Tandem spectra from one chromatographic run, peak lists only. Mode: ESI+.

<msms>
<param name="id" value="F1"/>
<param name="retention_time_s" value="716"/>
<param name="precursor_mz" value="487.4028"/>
<mz>104.993 135.049 158.967 160.120 191.070 207.142 212.107 226.945 237.103 258.143 297.208 308.902 344.937 347.240 359.198 413.234 417.176 484.303 484.489 485.333 485.389 487.409</mz>
<intensity>22 27 44 24 29 22 23 43 23 26 25 27 26 27 23 29 22 26 25 39 41 100</intensity>
</msms>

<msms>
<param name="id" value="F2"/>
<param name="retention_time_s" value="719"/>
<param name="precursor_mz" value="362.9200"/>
<mz>90.973 131.085 158.966 165.101 191.123 193.085 226.952 242.868 261.146 261.172 275.186 277.207 293.179 305.117 305.207 306.189 317.206 322.144 360.259 361.162 361.238 361.275</mz>
<intensity>10 10 100 10 11 15 21 9 10 11 18 10 12 13 17 11 9 10 10 32 46 45</intensity>
</msms>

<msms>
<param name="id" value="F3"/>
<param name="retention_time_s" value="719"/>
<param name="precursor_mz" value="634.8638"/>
<mz>123.045 141.874 158.965 163.084 167.073 226.871 226.953 227.955 253.170 276.198 295.942 301.208 362.932 363.943 405.337 430.909 518.569 599.910 614.452 632.375 632.561 633.326</mz>
<intensity>5 4 16 5 5 6 100 6 5 5 5 4 14 5 5 5 5 5 5 5 5 5</intensity>
</msms>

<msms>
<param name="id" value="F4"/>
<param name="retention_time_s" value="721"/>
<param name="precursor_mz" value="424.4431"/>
<mz>95.083 107.083 123.040 153.053 172.171 173.022 196.067 200.200 228.228 229.237 235.134 291.233 346.316 359.230 363.207 379.234 387.255 404.336 405.322 408.300 422.261 422.375</mz>
<intensity>16 16 27 20 100 17 18 26 17 18 16 17 16 18 17 16 24 19 17 18 16 17</intensity>
</msms>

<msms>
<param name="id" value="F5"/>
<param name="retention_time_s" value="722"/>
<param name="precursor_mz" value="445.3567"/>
<mz>123.042 165.062 177.098 195.106 219.143 226.950 236.195 245.115 251.144 278.152 289.175 301.176 345.186 375.315 385.223 387.212 443.214 443.252 443.287 443.296 443.337 443.347</mz>
<intensity>62 68 51 59 52 73 53 51 55 52 52 53 100 86 62 53 61 73 52 67 85 72</intensity>
</msms>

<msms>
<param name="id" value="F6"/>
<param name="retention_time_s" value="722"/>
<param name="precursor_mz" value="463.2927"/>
<mz>141.095 158.964 177.090 192.007 193.084 221.118 247.054 279.192 341.417 347.183 368.330 373.238 393.267 401.311 405.322 427.280 447.442 460.356 461.196 461.271 461.336 461.369</mz>
<intensity>53 78 49 50 51 48 52 54 51 58 57 52 53 71 51 49 49 72 73 100 76 53</intensity>
</msms>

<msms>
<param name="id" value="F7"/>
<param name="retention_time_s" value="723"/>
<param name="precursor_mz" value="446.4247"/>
<mz>107.968 123.041 150.022 158.964 188.980 205.157 223.100 226.952 229.106 274.955 305.151 309.134 311.146 313.210 345.183 360.230 389.190 389.230 389.265 431.247 443.292 444.354</mz>
<intensity>46 51 45 100 48 48 40 45 46 43 48 70 48 47 41 42 73 43 61 45 41 54</intensity>
</msms>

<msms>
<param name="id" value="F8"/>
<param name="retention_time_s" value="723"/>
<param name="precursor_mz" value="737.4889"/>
<mz>111.046 124.038 152.069 175.035 216.933 224.094 226.954 244.091 294.936 362.922 389.183 454.492 473.076 476.229 522.592 553.188 562.307 654.605 735.472 735.562 735.646 737.497</mz>
<intensity>22 23 24 23 23 23 72 22 28 43 23 31 21 22 36 22 24 24 41 31 23 100</intensity>
</msms>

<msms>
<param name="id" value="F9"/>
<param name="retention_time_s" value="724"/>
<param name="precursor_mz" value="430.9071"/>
<mz>90.975 158.964 161.135 169.873 174.023 201.103 226.953 235.147 248.131 253.147 301.141 313.207 317.146 317.171 359.181 362.231 363.240 385.183 388.225 414.301 429.260 429.332</mz>
<intensity>16 100 19 14 16 21 38 17 17 20 16 16 16 16 16 25 19 16 16 20 50 16</intensity>
</msms>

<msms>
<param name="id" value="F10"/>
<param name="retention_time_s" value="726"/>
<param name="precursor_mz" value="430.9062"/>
<mz>90.976 108.092 121.103 156.993 158.964 173.131 195.036 203.098 219.101 225.033 226.955 236.091 261.152 275.159 311.290 341.306 343.181 372.263 428.272 429.254 429.267 429.285</mz>
<intensity>20 15 14 14 100 17 14 16 17 15 31 14 14 14 14 14 14 16 14 20 27 23</intensity>
</msms>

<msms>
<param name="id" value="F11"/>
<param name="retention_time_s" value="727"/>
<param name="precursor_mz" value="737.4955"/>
<mz>107.966 149.093 225.985 226.953 227.955 248.894 270.973 292.920 353.202 362.930 374.079 427.096 430.922 433.189 467.282 522.596 522.666 523.754 524.606 554.369 735.496 737.503</mz>
<intensity>22 23 21 100 22 25 21 21 23 28 20 23 32 21 23 49 22 22 21 25 24 60</intensity>
</msms>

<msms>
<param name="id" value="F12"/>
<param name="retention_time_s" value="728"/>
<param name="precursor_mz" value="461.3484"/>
<mz>178.091 189.049 216.099 226.952 234.087 259.140 273.226 277.108 289.137 373.240 377.246 381.324 391.323 403.238 403.312 415.279 428.241 459.233 459.307 459.342 459.409 461.355</mz>
<intensity>34 35 31 33 31 40 35 36 32 32 32 33 52 34 33 37 37 33 100 67 50 97</intensity>
</msms>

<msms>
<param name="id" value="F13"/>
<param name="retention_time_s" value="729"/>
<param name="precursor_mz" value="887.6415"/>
<mz>55.928 158.962 193.093 222.151 226.954 287.134 295.152 307.193 333.176 343.223 353.143 362.922 375.313 447.903 497.535 522.599 523.603 589.389 785.680 797.377 864.775 870.242</mz>
<intensity>23 21 33 27 63 24 23 24 25 22 21 33 24 24 24 100 27 22 22 22 21 23</intensity>
</msms>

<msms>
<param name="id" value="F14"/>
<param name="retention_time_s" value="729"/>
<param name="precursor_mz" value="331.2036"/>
<mz>91.051 119.094 123.089 134.036 158.963 166.169 169.092 175.139 198.996 238.155 241.276 245.156 263.061 273.167 303.177 327.691 329.163</mz>
<intensity>67 100 67 93 67 56 87 65 67 67 72 43 94 89 50 31 67</intensity>
</msms>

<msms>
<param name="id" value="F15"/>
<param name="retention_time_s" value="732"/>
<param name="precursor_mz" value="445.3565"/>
<mz>107.963 158.966 174.937 188.979 191.070 203.001 229.107 233.130 238.140 261.145 279.135 291.122 311.191 319.198 375.240 387.234 399.233 443.211 443.256 443.302 443.308 443.345</mz>
<intensity>47 48 47 46 47 48 47 50 47 48 46 52 50 54 46 56 46 100 60 56 69 88</intensity>
</msms>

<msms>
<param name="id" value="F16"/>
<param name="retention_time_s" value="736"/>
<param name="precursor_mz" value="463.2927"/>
<mz>124.053 139.078 159.964 165.085 179.060 186.085 193.075 205.156 235.123 263.162 277.103 291.153 295.154 307.160 309.119 331.263 361.171 382.228 394.275 461.269 461.317 463.300</mz>
<intensity>16 15 18 12 15 15 13 13 16 18 15 15 13 14 13 23 13 12 17 38 17 100</intensity>
</msms>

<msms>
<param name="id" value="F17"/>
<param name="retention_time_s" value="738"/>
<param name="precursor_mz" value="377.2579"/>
<mz>93.067 107.967 109.104 119.083 134.084 158.964 165.082 220.896 237.113 259.138 260.136 261.148 265.113 291.148 315.150 317.211 337.127 345.214 374.242 375.242 375.281 377.259</mz>
<intensity>35 34 32 36 50 70 32 44 39 36 40 32 38 39 38 35 35 47 33 55 100 41</intensity>
</msms>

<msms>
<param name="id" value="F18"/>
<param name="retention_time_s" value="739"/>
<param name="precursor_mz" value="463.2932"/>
<mz>141.050 158.965 179.067 189.087 219.104 260.168 266.145 277.140 319.205 321.171 321.325 329.135 331.113 335.142 340.167 342.255 393.229 407.273 461.274 461.322 461.359 463.300</mz>
<intensity>12 12 12 19 14 12 12 12 17 12 13 16 15 12 12 12 15 12 19 15 24 100</intensity>
</msms>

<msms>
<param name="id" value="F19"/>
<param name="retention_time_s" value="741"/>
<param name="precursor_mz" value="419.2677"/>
<mz>116.051 123.044 148.932 195.103 207.103 224.141 241.189 251.131 267.122 303.085 331.260 349.191 357.166 359.269 361.238 371.236 401.227 401.300 406.298 417.256 417.298 417.343</mz>
<intensity>32 56 51 28 33 30 29 33 31 29 31 32 29 31 77 30 30 55 48 100 33 59</intensity>
</msms>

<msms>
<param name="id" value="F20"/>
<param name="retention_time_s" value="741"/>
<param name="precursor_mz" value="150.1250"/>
<mz>96.073 106.051 107.076 119.063 120.080 121.080 122.086 124.964 132.078 134.100 135.105 142.011</mz>
<intensity>30 21 30 35 43 28 25 17 29 18 100 35</intensity>
</msms>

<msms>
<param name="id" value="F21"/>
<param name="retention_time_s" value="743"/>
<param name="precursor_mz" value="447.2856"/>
<mz>107.967 151.075 175.046 175.959 181.079 225.091 247.142 263.159 307.186 309.165 344.167 347.181 375.189 377.316 387.253 387.332 399.236 404.240 445.284 445.315 445.324 445.369</mz>
<intensity>24 27 32 24 24 24 27 25 24 25 26 26 26 25 26 36 39 25 53 55 100 36</intensity>
</msms>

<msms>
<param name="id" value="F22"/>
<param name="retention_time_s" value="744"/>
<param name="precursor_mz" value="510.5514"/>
<mz>137.054 175.070 223.095 225.799 247.173 254.285 258.269 282.312 288.157 290.143 346.227 373.206 375.154 405.269 408.473 444.350 490.306 506.211 507.334 508.333 508.547 508.584</mz>
<intensity>8 8 9 8 8 26 8 11 9 12 9 8 8 8 8 8 10 9 14 13 54 100</intensity>
</msms>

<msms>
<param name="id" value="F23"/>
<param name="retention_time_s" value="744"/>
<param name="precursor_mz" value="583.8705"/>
<mz>158.967 166.105 202.807 226.953 227.967 242.926 243.938 294.955 304.210 311.938 379.924 391.248 407.283 416.274 431.327 516.979 553.349 580.648 580.838 581.280 581.411 582.352</mz>
<intensity>41 41 37 100 37 63 62 44 39 52 50 38 36 37 41 41 45 39 38 69 85 67</intensity>
</msms>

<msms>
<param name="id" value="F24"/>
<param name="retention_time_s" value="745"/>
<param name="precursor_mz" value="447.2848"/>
<mz>158.963 163.110 178.988 226.959 238.072 289.253 307.144 317.120 317.174 333.187 333.212 340.353 346.153 346.220 361.170 387.269 391.214 429.254 445.271 445.335 445.356 447.290</mz>
<intensity>12 7 7 7 7 8 7 7 7 7 8 7 7 8 7 9 9 8 8 10 17 100</intensity>
</msms>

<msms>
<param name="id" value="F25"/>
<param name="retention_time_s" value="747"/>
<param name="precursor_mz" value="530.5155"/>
<mz>122.097 163.141 189.050 205.119 226.953 263.162 293.132 295.181 299.147 317.203 358.750 427.328 462.995 463.179 475.311 486.379 527.333 527.401 527.445 528.008 528.533 530.522</mz>
<intensity>40 51 38 45 100 40 44 44 38 50 58 40 48 39 39 46 48 97 53 39 39 61</intensity>
</msms>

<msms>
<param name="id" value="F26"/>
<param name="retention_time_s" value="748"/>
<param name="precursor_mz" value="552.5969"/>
<mz>163.070 211.124 215.125 225.073 226.253 235.151 254.287 256.268 282.322 283.319 372.168 443.251 448.163 464.518 465.928 486.023 509.544 534.567 549.357 550.347 550.570 550.631</mz>
<intensity>24 24 27 21 42 27 100 33 92 53 21 23 22 57 25 27 21 27 29 29 29 66</intensity>
</msms>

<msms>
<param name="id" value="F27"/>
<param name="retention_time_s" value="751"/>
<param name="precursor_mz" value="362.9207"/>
<mz>111.040 119.053 136.044 158.966 180.115 181.086 223.053 226.951 227.090 227.961 246.998 266.103 275.203 295.111 305.176 305.217 317.177 323.130 361.160 361.229 361.237 361.274</mz>
<intensity>11 14 12 100 14 11 13 54 11 11 11 11 13 11 19 13 12 11 12 34 60 59</intensity>
</msms>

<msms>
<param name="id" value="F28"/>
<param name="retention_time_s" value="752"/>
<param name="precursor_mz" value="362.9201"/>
<mz>90.976 121.100 123.119 158.963 209.089 226.953 227.949 249.172 261.051 261.129 268.301 291.166 293.068 306.138 319.194 320.935 360.254 361.115 361.161 361.198 361.230 361.271</mz>
<intensity>22 19 27 100 23 30 19 19 19 18 19 20 20 18 19 20 20 26 36 28 56 63</intensity>
</msms>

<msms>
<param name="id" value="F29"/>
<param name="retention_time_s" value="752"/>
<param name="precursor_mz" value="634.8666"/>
<mz>117.091 158.964 179.900 191.174 226.951 227.955 229.179 245.186 293.184 294.930 321.231 323.157 362.923 404.285 496.333 522.029 533.345 566.428 607.359 631.350 631.407 632.596</mz>
<intensity>4 14 5 4 100 7 4 4 4 7 4 4 11 4 4 4 4 4 4 5 5 4</intensity>
</msms>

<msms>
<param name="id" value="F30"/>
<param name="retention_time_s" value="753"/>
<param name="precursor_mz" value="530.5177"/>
<mz>123.042 177.092 180.071 187.104 194.033 200.953 226.950 262.040 319.234 354.661 371.161 457.304 457.436 461.327 471.272 473.249 497.305 498.788 513.295 527.445 527.616 528.453</mz>
<intensity>81 46 46 50 55 50 62 51 61 49 53 55 49 60 62 53 53 55 47 77 78 100</intensity>
</msms>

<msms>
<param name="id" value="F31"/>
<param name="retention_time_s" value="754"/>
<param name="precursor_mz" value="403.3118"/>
<mz>109.066 109.097 123.077 191.073 193.082 199.123 215.133 226.963 233.118 235.131 249.110 249.176 273.138 279.151 291.231 311.289 315.187 315.217 344.210 347.203 401.287 403.312</mz>
<intensity>31 30 29 29 29 32 34 34 37 52 29 31 32 31 36 31 34 36 32 48 50 100</intensity>
</msms>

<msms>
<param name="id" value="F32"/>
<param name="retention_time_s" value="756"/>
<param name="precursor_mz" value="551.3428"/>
<mz>164.079 165.169 173.131 183.094 197.031 228.258 235.147 254.287 268.299 282.314 284.334 360.276 375.253 464.524 492.549 493.561 496.552 505.234 535.574 548.431 549.330 549.362</mz>
<intensity>16 16 16 15 16 16 16 100 20 41 18 17 18 36 31 21 22 16 15 16 16 41</intensity>
</msms>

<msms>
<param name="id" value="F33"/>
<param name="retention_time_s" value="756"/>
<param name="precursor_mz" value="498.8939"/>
<mz>117.091 135.079 158.965 197.120 217.131 226.951 227.955 254.277 319.187 354.109 410.318 457.286 478.528 479.538 483.381 495.566 496.334 496.483 496.548 496.834 497.292 497.359</mz>
<intensity>12 12 100 14 11 91 11 19 13 21 13 11 16 11 12 15 16 13 58 19 12 16</intensity>
</msms>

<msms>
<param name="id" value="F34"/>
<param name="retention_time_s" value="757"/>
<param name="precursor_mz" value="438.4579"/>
<mz>123.043 150.046 179.145 186.187 200.211 223.072 237.054 257.133 279.148 309.196 321.203 323.139 360.135 367.214 367.282 371.161 375.192 379.210 407.047 419.252 435.247 436.311</mz>
<intensity>61 70 52 100 59 61 56 48 49 52 53 62 53 54 54 61 49 63 59 65 71 51</intensity>
</msms>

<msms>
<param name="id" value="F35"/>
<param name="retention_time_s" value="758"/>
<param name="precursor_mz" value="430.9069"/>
<mz>113.059 122.101 128.032 158.963 205.119 206.089 226.950 228.953 247.129 261.141 301.129 301.176 333.206 341.224 345.277 346.287 359.258 373.310 428.220 429.228 429.271 429.299</mz>
<intensity>6 7 7 100 7 8 87 7 8 7 6 7 7 7 7 8 7 8 6 10 14 13</intensity>
</msms>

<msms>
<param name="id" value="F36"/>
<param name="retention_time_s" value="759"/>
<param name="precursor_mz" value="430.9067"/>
<mz>90.979 134.091 158.964 160.967 165.130 183.072 225.893 227.037 231.137 236.154 245.114 261.148 293.139 297.100 303.077 311.310 314.192 361.168 383.177 403.321 429.273 429.304</mz>
<intensity>12 8 100 8 9 10 8 8 8 11 14 11 8 8 8 11 8 8 8 9 8 18</intensity>
</msms>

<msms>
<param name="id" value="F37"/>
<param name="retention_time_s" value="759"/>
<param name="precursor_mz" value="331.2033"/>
<mz>124.088 125.097 132.989 163.037 172.124 184.113 198.851 207.985 235.121 247.124 263.116 263.213 274.248 275.102 275.151 289.044 312.128 313.177</mz>
<intensity>94 76 43 70 65 74 57 81 56 56 46 100 41 85 61 46 65 78</intensity>
</msms>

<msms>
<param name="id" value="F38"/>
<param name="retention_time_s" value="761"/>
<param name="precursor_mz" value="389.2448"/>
<mz>107.086 121.100 123.089 149.024 178.986 179.994 203.106 219.139 228.038 235.094 255.117 255.171 265.145 277.137 288.192 319.152 331.153 333.221 341.210 373.192 387.239 389.249</mz>
<intensity>8 11 8 10 10 9 9 10 8 9 9 8 8 10 8 8 8 8 9 13 10 100</intensity>
</msms>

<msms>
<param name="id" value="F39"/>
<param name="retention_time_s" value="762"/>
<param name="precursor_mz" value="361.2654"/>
<mz>90.979 91.978 123.081 123.116 158.966 183.831 190.975 196.100 223.029 226.991 231.121 249.108 259.089 271.158 273.186 274.108 294.144 304.193 305.206 318.166 359.207 359.229</mz>
<intensity>21 21 28 21 100 21 27 21 26 25 28 21 26 25 29 25 26 25 23 23 29 27</intensity>
</msms>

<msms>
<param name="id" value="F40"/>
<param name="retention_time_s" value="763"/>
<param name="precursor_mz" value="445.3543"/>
<mz>106.951 123.054 127.116 158.962 175.951 178.992 185.077 193.082 225.109 226.955 233.116 239.123 309.170 311.182 319.221 341.208 386.346 389.204 391.209 403.180 417.220 443.350</mz>
<intensity>64 33 38 79 33 65 33 39 40 36 44 35 33 40 56 64 36 35 48 34 35 100</intensity>
</msms>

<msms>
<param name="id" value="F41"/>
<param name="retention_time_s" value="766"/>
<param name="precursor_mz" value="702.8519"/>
<mz>137.054 143.873 158.966 226.950 227.951 249.139 294.933 325.166 339.174 342.198 362.926 363.935 371.224 430.915 431.359 495.275 500.298 557.184 613.572 699.624 700.469 700.580</mz>
<intensity>6 8 6 100 8 9 20 6 6 7 35 7 6 13 7 7 9 6 6 14 7 7</intensity>
</msms>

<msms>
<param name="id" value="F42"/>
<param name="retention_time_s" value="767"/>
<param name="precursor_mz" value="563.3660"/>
<mz>125.108 158.964 159.003 197.105 226.948 239.089 251.094 256.269 282.310 334.175 359.103 375.288 439.274 445.263 510.542 520.580 561.324 561.362 561.406 561.429 561.435 563.371</mz>
<intensity>9 29 10 9 100 9 10 9 18 10 9 8 10 10 13 10 17 16 10 11 13 73</intensity>
</msms>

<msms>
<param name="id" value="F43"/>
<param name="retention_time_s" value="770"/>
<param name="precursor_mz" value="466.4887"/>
<mz>92.062 97.102 99.117 101.063 211.090 212.042 228.228 241.288 242.252 249.110 258.281 278.226 291.229 293.240 303.149 391.221 403.283 450.500 463.299 464.306 464.355 464.531</mz>
<intensity>54 36 36 37 36 39 42 37 50 40 56 39 37 50 40 37 43 48 77 100 40 38</intensity>
</msms>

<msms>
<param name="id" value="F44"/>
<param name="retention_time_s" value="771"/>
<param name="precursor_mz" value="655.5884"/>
<mz>123.047 157.101 192.134 226.951 242.924 249.073 268.972 290.262 303.125 309.095 322.172 333.199 337.169 381.107 386.178 417.375 492.548 561.861 572.475 652.552 653.590 653.778</mz>
<intensity>42 44 42 59 44 38 42 49 39 40 39 38 43 39 51 39 60 38 38 39 100 42</intensity>
</msms>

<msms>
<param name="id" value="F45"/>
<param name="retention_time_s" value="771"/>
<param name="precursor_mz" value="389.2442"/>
<mz>105.067 120.054 122.963 150.035 161.082 163.069 207.104 211.130 229.876 233.115 247.136 267.336 287.161 295.190 305.169 331.202 333.201 339.201 341.198 369.214 387.145 387.235</mz>
<intensity>72 64 68 68 65 57 55 52 72 52 54 72 62 54 62 59 54 64 61 55 61 100</intensity>
</msms>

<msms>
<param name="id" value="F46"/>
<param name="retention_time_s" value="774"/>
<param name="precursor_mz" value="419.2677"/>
<mz>101.062 153.052 179.113 193.087 207.142 208.134 212.130 249.071 277.137 280.953 294.135 309.157 331.116 332.145 332.229 353.199 357.277 357.316 359.217 417.179 417.250 417.290</mz>
<intensity>63 57 59 56 56 54 57 54 54 54 61 56 67 59 66 85 65 56 56 59 100 95</intensity>
</msms>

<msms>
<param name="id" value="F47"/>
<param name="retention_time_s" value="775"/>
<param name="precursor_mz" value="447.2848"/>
<mz>106.949 132.985 153.055 158.960 165.089 177.085 178.988 233.121 234.195 242.929 247.958 256.812 275.248 305.175 341.189 345.201 387.282 392.244 429.295 445.281 445.328 445.361</mz>
<intensity>36 36 35 56 46 36 36 37 43 38 35 39 48 36 37 42 57 38 50 84 100 86</intensity>
</msms>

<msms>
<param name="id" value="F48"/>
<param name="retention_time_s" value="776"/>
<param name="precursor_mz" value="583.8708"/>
<mz>137.149 158.965 209.075 226.955 235.077 235.129 242.926 243.940 254.285 268.974 283.314 313.147 315.989 318.214 333.127 375.287 451.239 468.537 469.770 480.565 581.344 583.876</mz>
<intensity>45 64 44 100 49 43 61 92 47 48 68 45 44 43 46 48 83 44 43 50 45 50</intensity>
</msms>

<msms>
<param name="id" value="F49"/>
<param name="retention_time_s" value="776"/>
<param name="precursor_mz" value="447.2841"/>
<mz>121.103 149.097 169.079 179.071 223.129 233.120 243.944 249.147 259.021 278.215 291.221 305.258 346.196 348.197 359.331 389.302 392.353 399.234 445.244 445.279 445.339 445.443</mz>
<intensity>29 29 32 42 31 34 30 29 29 32 32 30 29 31 30 48 37 45 100 97 74 29</intensity>
</msms>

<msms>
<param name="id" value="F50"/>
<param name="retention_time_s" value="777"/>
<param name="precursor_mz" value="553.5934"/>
<mz>148.936 158.969 179.068 198.030 226.952 250.837 254.284 254.984 255.290 282.318 283.305 283.327 299.044 329.251 333.154 464.519 488.485 493.568 508.543 509.542 550.590 551.356</mz>
<intensity>17 18 19 20 25 17 100 21 29 49 19 60 21 20 19 21 18 20 45 45 23 83</intensity>
</msms>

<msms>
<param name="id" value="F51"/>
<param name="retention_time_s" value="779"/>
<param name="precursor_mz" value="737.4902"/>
<mz>137.095 141.123 158.965 208.068 212.110 226.948 235.136 242.928 249.169 378.900 401.289 429.272 461.326 524.588 566.891 600.599 641.631 642.630 666.573 697.415 735.488 735.624</mz>
<intensity>36 36 53 62 35 100 36 59 35 36 35 35 32 33 61 32 43 34 35 33 65 49</intensity>
</msms>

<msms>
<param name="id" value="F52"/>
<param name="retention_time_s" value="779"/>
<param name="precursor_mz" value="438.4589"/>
<mz>123.045 125.102 158.150 164.921 172.192 181.026 186.186 189.149 200.852 208.086 214.216 223.111 227.197 235.125 301.110 320.152 339.206 369.266 371.164 435.258 436.192 438.464</mz>
<intensity>8 7 6 7 6 6 39 7 6 6 15 8 6 7 6 6 6 7 10 9 6 100</intensity>
</msms>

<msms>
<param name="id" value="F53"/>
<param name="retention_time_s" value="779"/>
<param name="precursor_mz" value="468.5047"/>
<mz>91.060 116.053 125.022 134.094 165.050 172.114 177.016 210.072 226.255 235.124 240.269 241.271 254.279 268.295 269.314 272.308 279.136 299.082 431.292 450.501 451.506 466.498</mz>
<intensity>17 27 17 17 19 40 19 16 24 17 34 24 33 23 17 19 16 16 20 19 16 100</intensity>
</msms>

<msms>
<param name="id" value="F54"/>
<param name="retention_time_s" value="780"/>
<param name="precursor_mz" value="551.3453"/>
<mz>107.084 163.071 213.103 249.185 254.284 255.287 263.172 282.316 283.300 283.322 295.134 296.332 347.111 389.332 459.252 483.291 491.336 507.553 508.546 549.356 549.413 551.349</mz>
<intensity>24 19 19 22 33 30 29 45 20 23 20 21 19 19 20 21 31 20 100 48 27 45</intensity>
</msms>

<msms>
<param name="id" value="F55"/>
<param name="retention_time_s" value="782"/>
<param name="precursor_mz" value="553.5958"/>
<mz>151.148 175.125 216.922 226.952 237.107 242.290 254.287 282.318 283.160 343.195 347.174 357.053 445.276 446.373 473.050 492.544 492.574 493.350 508.537 509.544 550.636 551.354</mz>
<intensity>19 19 50 79 22 23 34 35 20 22 19 20 20 19 20 22 25 21 33 24 33 100</intensity>
</msms>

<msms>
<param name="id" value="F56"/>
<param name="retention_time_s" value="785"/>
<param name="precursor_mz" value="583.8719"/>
<mz>163.073 226.954 242.922 244.159 244.915 269.320 283.247 286.132 366.243 378.896 379.913 391.263 447.273 451.254 465.729 484.141 517.521 540.334 580.629 581.384 581.457 582.325</mz>
<intensity>32 99 100 31 32 33 31 30 32 44 31 32 31 49 30 39 30 36 34 37 42 42</intensity>
</msms>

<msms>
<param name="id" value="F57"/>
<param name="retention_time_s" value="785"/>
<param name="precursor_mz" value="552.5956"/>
<mz>111.122 123.080 158.966 226.955 254.281 257.288 275.190 282.321 283.320 284.295 336.362 372.183 377.234 397.104 453.793 464.529 485.387 492.547 508.547 509.545 509.577 550.634</mz>
<intensity>48 42 67 89 100 43 44 67 62 95 44 44 56 45 43 65 65 69 94 80 46 85</intensity>
</msms>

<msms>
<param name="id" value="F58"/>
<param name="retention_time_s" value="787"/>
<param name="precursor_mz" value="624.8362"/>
<mz>123.080 158.962 166.133 216.925 218.917 226.951 226.987 257.096 285.053 294.937 333.178 351.200 364.239 381.902 384.208 520.600 521.592 554.387 556.419 621.420 622.403 622.420</mz>
<intensity>16 59 17 53 29 100 23 20 17 26 19 16 16 16 16 30 20 19 18 52 35 24</intensity>
</msms>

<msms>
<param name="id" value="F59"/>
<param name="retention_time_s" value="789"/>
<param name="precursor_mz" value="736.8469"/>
<mz>106.950 151.081 158.984 218.076 226.952 230.251 242.927 253.074 255.078 299.140 362.931 366.912 430.909 466.229 498.908 549.745 584.908 589.543 597.495 653.044 701.451 734.569</mz>
<intensity>22 20 30 23 100 21 28 21 21 20 46 24 80 28 28 20 21 20 27 21 23 22</intensity>
</msms>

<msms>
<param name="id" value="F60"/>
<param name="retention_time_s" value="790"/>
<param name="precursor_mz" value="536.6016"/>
<mz>128.952 158.961 191.033 212.112 226.950 230.921 231.924 237.108 242.923 282.302 282.322 285.141 296.127 349.132 355.243 434.892 496.303 512.913 533.363 534.336 534.386 536.608</mz>
<intensity>10 17 11 11 27 12 17 10 10 10 11 13 12 11 15 13 11 11 10 15 11 100</intensity>
</msms>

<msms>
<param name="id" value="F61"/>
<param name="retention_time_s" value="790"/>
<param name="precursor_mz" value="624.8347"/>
<mz>111.116 122.100 148.036 158.962 194.090 200.950 206.100 216.920 226.922 226.951 227.952 271.091 342.868 352.895 396.156 397.235 423.217 434.887 542.877 597.566 621.415 622.955</mz>
<intensity>10 11 9 30 9 11 11 30 12 100 14 10 10 13 9 9 10 10 10 10 15 9</intensity>
</msms>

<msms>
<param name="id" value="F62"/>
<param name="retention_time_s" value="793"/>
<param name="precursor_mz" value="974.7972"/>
<mz>90.975 226.953 242.928 267.124 362.930 364.930 369.071 371.189 430.914 468.237 470.509 498.910 504.094 534.949 563.148 566.889 567.943 568.188 568.887 634.878 703.852 720.898</mz>
<intensity>22 100 37 20 47 21 24 20 98 19 19 38 19 17 23 96 22 23 36 60 18 18</intensity>
</msms>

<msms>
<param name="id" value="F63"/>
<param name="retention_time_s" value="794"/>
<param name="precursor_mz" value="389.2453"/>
<mz>103.954 122.924 133.084 169.978 173.048 177.080 211.061 214.079 215.923 235.135 262.177 271.117 273.068 276.939 283.061 287.147 303.152 331.191 333.084 369.240 386.256 387.305</mz>
<intensity>77 100 67 75 81 75 71 83 87 85 83 81 67 81 77 79 69 77 92 75 71 73</intensity>
</msms>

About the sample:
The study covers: Acropora, Porites
Mass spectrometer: maXis
Run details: extract: 70% methanol; method: maXis qTOF positive mode; material: coral or algae tissue disc; transect sample: B; setting: Flint island
Title: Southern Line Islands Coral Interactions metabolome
